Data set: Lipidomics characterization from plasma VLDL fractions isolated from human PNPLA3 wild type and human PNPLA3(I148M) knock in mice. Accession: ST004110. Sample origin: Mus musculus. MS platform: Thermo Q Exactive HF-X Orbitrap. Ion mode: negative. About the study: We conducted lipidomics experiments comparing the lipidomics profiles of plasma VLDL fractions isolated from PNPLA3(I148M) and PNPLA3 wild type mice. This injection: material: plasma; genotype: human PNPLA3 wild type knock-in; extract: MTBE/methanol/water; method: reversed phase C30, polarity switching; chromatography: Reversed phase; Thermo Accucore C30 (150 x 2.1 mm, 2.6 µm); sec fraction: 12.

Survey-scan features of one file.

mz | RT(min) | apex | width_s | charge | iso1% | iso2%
455.1520 | 8.48 | 4.3e4 | 8 | - | - | -
253.1450 | 8.49 | 8.2e4 | 19 | - | - | -
294.9539 | 8.51 | 7.8e4 | 19 | - | - | -
467.9484 | 8.51 | 6.5e4 | 19 | - | - | -
285.9677 | 8.51 | 6.1e4 | 5 | - | - | -
256.9554 | 8.52 | 7.3e4 | 14 | - | - | -
362.8758 | 8.52 | 5.4e4 | 9 | - | - | -
248.9494 | 8.54 | 2.1e5 | 16 | - | - | -
793.6293 | 8.54 | 6.9e4 | 6 | - | - | -
638.8122 | 8.54 | 6.5e4 | 20 | - | - | -
588.8345 | 8.54 | 4.6e4 | 9 | - | - | -
248.8298 | 8.57 | 1.2e5 | 37 | - | - | -
267.0679 | 8.58 | 6.8e4 | 24 | - | - | -
343.1240 | 8.61 | 8.0e4 | 15 | - | - | -
542.8535 | 8.64 | 6.7e4 | 5 | - | - | -
237.0756 | 8.66 | 7.9e4 | 24 | - | - | -
334.0263 | 8.67 | 7.7e4 | 24 | - | - | -
384.9485 | 8.67 | 6.6e4 | 27 | - | - | -
472.9124 | 8.67 | 4.4e4 | 10 | - | - | -
658.8197 | 8.69 | 7.8e4 | 21 | - | - | -
590.8978 | 8.69 | 7.4e4 | 11 | - | - | -
249.9640 | 8.70 | 8.8e4 | 18 | - | - | -
330.1118 | 8.70 | 8.3e4 | 18 | - | - | -
640.8101 | 8.70 | 8.2e4 | 32 | - | - | -
339.9043 | 8.70 | 7.1e4 | 20 | - | - | -
466.9449 | 8.72 | 8.3e4 | 15 | - | - | -
576.8824 | 8.72 | 5.7e4 | 14 | - | - | -
556.8712 | 8.72 | 5.7e4 | 10 | - | - | -
248.9072 | 8.73 | 1.3e5 | 4 | - | - | -
249.1173 | 8.73 | 1.0e5 | 23 | - | - | -
372.1275 | 8.73 | 6.9e4 | 15 | - | - | -
602.8539 | 8.75 | 5.7e4 | 7 | - | - | -
224.8317 | 8.76 | 1.4e5 | 25 | - | - | -
562.8743 | 8.78 | 2.1e5 | 7 | - | - | -
249.0143 | 8.78 | 1.0e5 | 13 | - | - | -
245.9889 | 8.78 | 5.5e4 | 9 | - | - | -
249.0098 | 8.79 | 1.8e5 | 19 | - | - | -
616.8706 | 8.79 | 7.0e4 | 12 | - | - | -
287.0692 | 8.79 | 6.7e4 | 17 | - | - | -
508.8945 | 8.79 | 6.5e4 | 11 | - | - | -
470.9131 | 8.80 | 4.6e4 | 10 | - | - | -
343.1241 | 8.82 | 7.7e4 | 8 | - | - | -
330.1120 | 8.82 | 6.2e4 | 7 | - | - | -
492.8556 | 8.85 | 5.1e4 | 6 | - | - | -
582.8823 | 8.86 | 8.4e4 | 27 | - | - | -
735.5827 | 8.86 | 5.9e4 | 5 | - | - | -
634.8816 | 8.88 | 8.8e4 | 6 | - | - | -
367.1349 | 8.88 | 7.3e4 | 9 | - | - | -
346.9971 | 8.88 | 6.9e4 | 6 | - | - | -
299.0980 | 8.91 | 7.2e4 | 24 | - | - | -
414.9851 | 8.92 | 5.9e4 | 10 | - | - | -
456.8980 | 8.92 | 5.6e4 | 7 | - | - | -
253.1446 | 8.92 | 5.5e4 | 10 | - | - | -
236.9298 | 8.94 | 8.1e4 | 23 | - | - | -
458.8951 | 8.94 | 7.4e4 | 16 | - | - | -
224.8279 | 8.95 | 1.3e5 | 19 | - | - | -
514.9216 | 8.95 | 7.6e4 | 7 | - | - | -
466.9447 | 8.95 | 6.4e4 | 22 | - | - | -
249.9639 | 8.98 | 7.8e4 | 28 | - | - | -
301.5266 | 8.98 | 6.9e4 | 13 | - | - | -
602.8538 | 8.98 | 6.0e4 | 5 | - | - | -
588.8360 | 9.00 | 6.8e4 | 12 | - | - | -
552.9424 | 9.03 | 7.7e4 | 18 | - | - | -
582.9085 | 9.03 | 5.7e4 | 7 | - | - | -
242.1765 | 9.04 | 1.0e5 | 132 | - | - | -
247.7957 | 9.06 | 9.5e4 | 13 | - | - | -
250.1595 | 9.06 | 9.2e4 | 126 | - | - | -
245.9889 | 9.06 | 6.5e4 | 7 | - | - | -
616.8712 | 9.07 | 7.7e4 | 15 | - | - | -
294.9538 | 9.07 | 6.8e4 | 14 | - | - | -
500.9067 | 9.08 | 7.4e4 | 34 | - | - | -
362.9413 | 9.10 | 9.1e4 | 22 | - | - | -
256.9553 | 9.10 | 6.1e4 | 10 | - | - | -
346.9974 | 9.11 | 9.1e4 | 47 | - | - | -
219.0984 | 9.11 | 6.0e4 | 6 | - | - | -
610.8432 | 9.13 | 7.3e4 | 12 | - | - | -
230.0413 | 9.13 | 7.1e4 | 14 | - | - | -
642.8071 | 9.13 | 5.0e4 | 7 | - | - | -
838.9478 | 9.14 | 6.5e4 | 7 | - | - | -
688.9575 | 9.14 | 6.3e4 | 7 | - | - | -
212.9648 | 9.14 | 5.7e4 | 14 | - | - | -
290.1193 | 9.16 | 6.5e4 | 7 | - | - | -
582.9078 | 9.17 | 7.3e4 | 8 | - | - | -
735.5828 | 9.19 | 7.6e4 | 9 | - | - | -
249.2139 | 9.20 | 8.5e4 | 9 | - | - | -
534.9318 | 9.20 | 6.7e4 | 8 | - | - | -
250.9805 | 9.22 | 7.7e4 | 50 | - | - | -
249.0099 | 9.25 | 1.4e5 | 11 | - | - | -
236.9298 | 9.26 | 7.6e4 | 15 | - | - | -
229.0509 | 9.26 | 6.4e4 | 11 | - | - | -
762.6014 | 9.26 | 5.1e4 | 9 | - | - | -
248.8291 | 9.28 | 1.2e5 | 40 | - | - | -
219.0984 | 9.28 | 7.3e4 | 4 | - | - | -
582.8822 | 9.28 | 6.7e4 | 10 | - | - | -
224.8312 | 9.29 | 1.2e5 | 24 | - | - | -
253.1449 | 9.29 | 6.4e4 | 7 | - | - | -
814.6019 | 9.31 | 6.2e4 | 19 | - | - | -
343.1241 | 9.32 | 7.7e4 | 45 | - | - | -
376.0682 | 9.32 | 5.5e4 | 8 | - | - | -
243.0606 | 9.34 | 7.7e4 | 20 | - | - | -
304.9144 | 9.34 | 7.1e4 | 10 | - | - | -
634.8810 | 9.34 | 5.8e4 | 8 | - | - | -
249.1164 | 9.35 | 1.0e5 | 21 | - | - | -
247.7957 | 9.38 | 8.6e4 | 17 | - | - | -
339.9046 | 9.38 | 7.1e4 | 27 | - | - | -
602.8525 | 9.39 | 6.1e4 | 9 | - | - | -
362.8764 | 9.41 | 6.7e4 | 8 | - | - | -
219.0983 | 9.41 | 6.0e4 | 9 | - | - | -
249.9640 | 9.42 | 1.1e5 | 21 | - | - | -
642.8075 | 9.42 | 7.7e4 | 8 | - | - | -
248.7296 | 9.44 | 1.2e5 | 19 | - | - | -
230.0415 | 9.44 | 7.2e4 | 23 | - | - | -
224.8265 | 9.45 | 1.2e5 | 11 | - | - | -
551.9007 | 9.45 | 5.5e4 | 9 | - | - | -
440.8895 | 9.47 | 6.3e4 | 10 | - | - | -
301.5262 | 9.47 | 5.7e4 | 28 | - | - | -
248.9368 | 9.48 | 1.7e5 | 12 | - | - | -
540.9242 | 9.48 | 5.2e4 | 9 | - | - | -
249.0233 | 9.50 | 1.4e5 | 17 | - | - | -
372.1139 | 9.50 | 9.8e4 | 112 | - | - | -
472.9360 | 9.50 | 7.6e4 | 35 | - | - | -
500.9063 | 9.50 | 7.5e4 | 12 | - | - | -
212.9648 | 9.50 | 6.9e4 | 24 | - | - | -
285.9091 | 9.50 | 5.9e4 | 10 | - | - | -
224.8306 | 9.51 | 1.2e5 | 10 | - | - | -
330.1119 | 9.51 | 8.0e4 | 29 | - | - | -
514.9213 | 9.51 | 7.2e4 | 6 | - | - | -
376.0675 | 9.51 | 6.5e4 | 14 | - | - | -
325.1843 | 9.53 | 6.7e4 | 14 | - | - | -
735.5822 | 9.54 | 6.1e4 | 12 | - | - | -
556.8716 | 9.54 | 5.3e4 | 7 | - | - | -
362.9412 | 9.56 | 9.1e4 | 13 | - | - | -
582.8821 | 9.56 | 7.2e4 | 19 | - | - | -
248.9069 | 9.57 | 1.8e5 | 7 | - | - | -
229.0501 | 9.57 | 8.0e4 | 6 | - | - | -
443.1511 | 9.57 | 5.3e4 | 7 | - | - | -
480.9614 | 9.57 | 4.9e4 | 6 | - | - | -
456.8979 | 9.59 | 7.5e4 | 9 | - | - | -
304.9143 | 9.60 | 9.1e4 | 26 | - | - | -
393.9434 | 9.60 | 7.5e4 | 6 | - | - | -
586.8372 | 9.62 | 5.2e4 | 6 | - | - | -
249.9634 | 9.63 | 8.5e4 | 11 | - | - | -
582.9087 | 9.63 | 7.7e4 | 27 | - | - | -
288.9360 | 9.63 | 5.7e4 | 6 | - | - | -
535.9366 | 9.63 | 4.9e4 | 8 | - | - | -
249.1175 | 9.65 | 1.0e5 | 21 | - | - | -
514.8936 | 9.66 | 1.3e5 | 16 | - | - | -
624.8596 | 9.66 | 1.0e5 | 70 | - | - | -
610.8425 | 9.66 | 7.4e4 | 13 | - | - | -
219.0985 | 9.68 | 7.5e4 | 15 | - | - | -
253.1446 | 9.69 | 4.7e4 | 6 | - | - | -
415.9249 | 9.72 | 5.9e4 | 14 | - | - | -
248.8272 | 9.73 | 9.0e4 | 9 | - | - | -
325.1842 | 9.73 | 7.2e4 | 20 | - | - | -
552.9428 | 9.73 | 6.2e4 | 45 | - | - | -
236.9298 | 9.76 | 7.3e4 | 13 | - | - | -
294.9539 | 9.78 | 9.4e4 | 9 | - | - | -
467.9479 | 9.78 | 7.0e4 | 8 | - | - | -
367.1351 | 9.78 | 6.8e4 | 44 | - | - | -
542.8529 | 9.78 | 5.8e4 | 5 | - | - | -
339.9049 | 9.79 | 5.4e4 | 7 | - | - | -
249.9639 | 9.81 | 8.8e4 | 13 | - | - | -
208.0725 | 9.81 | 8.8e4 | 63 | - | - | -
616.8697 | 9.81 | 8.1e4 | 9 | - | - | -
534.9314 | 9.81 | 7.5e4 | 19 | - | - | -
814.6019 | 9.82 | 6.3e4 | 12 | - | - | -
227.0279 | 9.84 | 5.1e4 | 16 | - | - | -
550.9453 | 9.85 | 6.2e4 | 10 | - | - | -
621.8667 | 9.85 | 5.1e4 | 8 | - | - | -
249.1153 | 9.88 | 8.8e4 | 24 | - | - | -
472.9360 | 9.88 | 8.0e4 | 24 | - | - | -
230.0415 | 9.88 | 7.8e4 | 11 | - | - | -
562.8745 | 9.90 | 1.9e5 | 4 | - | - | -
248.9369 | 9.90 | 1.4e5 | 11 | - | - | -
314.9094 | 9.90 | 1.1e5 | 19 | - | - | -
726.6456 | 9.90 | 9.2e4 | 63 | - | - | -
250.9805 | 9.90 | 8.8e4 | 49 | - | - | -
362.8760 | 9.90 | 8.6e4 | 13 | - | - | -
285.9094 | 9.90 | 6.1e4 | 7 | - | - | -
357.0646 | 9.90 | 4.5e4 | 6 | - | - | -
212.9649 | 9.91 | 5.9e4 | 11 | - | - | -
652.8288 | 9.93 | 9.8e4 | 81 | - | - | -
334.0265 | 9.93 | 7.4e4 | 17 | - | - | -
458.8944 | 9.96 | 5.8e4 | 5 | - | - | -
582.8815 | 9.97 | 8.0e4 | 6 | - | - | -
554.8735 | 9.99 | 1.0e5 | 17 | - | - | -
384.9485 | 9.99 | 7.1e4 | 56 | - | - | -
249.9638 | 9.99 | 7.0e4 | 9 | - | - | -
248.8296 | 10.00 | 1.2e5 | 40 | - | - | -
330.1118 | 10.00 | 9.8e4 | 10 | - | - | -
362.9415 | 10.00 | 8.3e4 | 8 | - | - | -
372.1139 | 10.01 | 1.0e5 | 47 | - | - | -
415.9247 | 10.01 | 7.0e4 | 8 | - | - | -
280.0898 | 10.01 | 6.0e4 | 15 | - | - | -
339.9046 | 10.03 | 7.4e4 | 12 | - | - | -
248.7299 | 10.03 | 7.0e4 | 14 | - | - | -
369.1025 | 10.03 | 5.9e4 | 9 | - | - | -
353.9547 | 10.06 | 1.0e5 | 63 | - | - | -
267.0679 | 10.07 | 8.5e4 | 54 | - | - | -
658.8195 | 10.07 | 6.6e4 | 9 | - | - | -
